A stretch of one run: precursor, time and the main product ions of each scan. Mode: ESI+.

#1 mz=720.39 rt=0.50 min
peaks = {209.96: 9, 215.97: 7, 233.98: 13, 275.99: 100, 277.00: 24, 287.98: 6, 306.00: 34, 307.01: 8, 378.03: 7, 379.02: 7}

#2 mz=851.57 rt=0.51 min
peaks = {347.10: 19, 365.10: 13, 509.13: 19, 527.15: 39, 528.15: 10, 600.88: 11, 654.87: 13, 689.21: 60, 690.21: 17, 851.26: 100}

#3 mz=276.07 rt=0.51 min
peaks = {55.93: 28, 72.94: 42, 77.04: 61, 84.96: 38, 103.05: 51, 113.94: 45, 126.95: 26, 128.87: 27, 173.05: 33, 201.04: 100}

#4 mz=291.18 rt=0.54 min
peaks = {73.01: 20, 84.04: 100, 85.05: 3, 99.02: 7, 103.05: 9, 120.08: 17, 145.03: 4}

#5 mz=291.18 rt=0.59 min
peaks = {73.01: 22, 84.04: 100, 85.05: 4, 99.02: 9, 103.05: 9, 120.08: 23, 145.03: 6}

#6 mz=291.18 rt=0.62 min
peaks = {73.01: 21, 84.04: 100, 85.05: 3, 99.02: 8, 103.05: 11, 120.08: 23, 145.03: 5}

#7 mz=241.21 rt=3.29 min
peaks = {95.05: 15, 113.02: 13, 123.04: 14, 127.04: 15, 141.06: 46, 155.03: 37, 167.03: 100, 168.04: 27, 169.05: 26, 183.07: 53}

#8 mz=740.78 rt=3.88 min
peaks = {67.05: 10, 81.07: 28, 93.07: 11, 95.08: 24, 109.10: 15, 123.11: 13, 263.24: 14, 306.28: 9, 599.50: 100, 600.51: 34}

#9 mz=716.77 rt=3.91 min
peaks = {67.05: 9, 81.07: 26, 83.08: 8, 95.08: 27, 109.10: 17, 123.12: 10, 239.24: 7, 306.28: 9, 575.50: 100, 576.50: 33}

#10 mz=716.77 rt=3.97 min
peaks = {67.05: 7, 81.07: 22, 83.08: 10, 95.08: 25, 109.10: 16, 123.12: 11, 239.23: 8, 575.50: 100, 576.50: 35, 577.51: 17}

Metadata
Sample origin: Allium sativum
Acquired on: Xevo G2-S QTof
Material: garlic cloves
Extract: ethanol (100%)
Latitude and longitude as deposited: 32.88 N, 117.23 W
Title: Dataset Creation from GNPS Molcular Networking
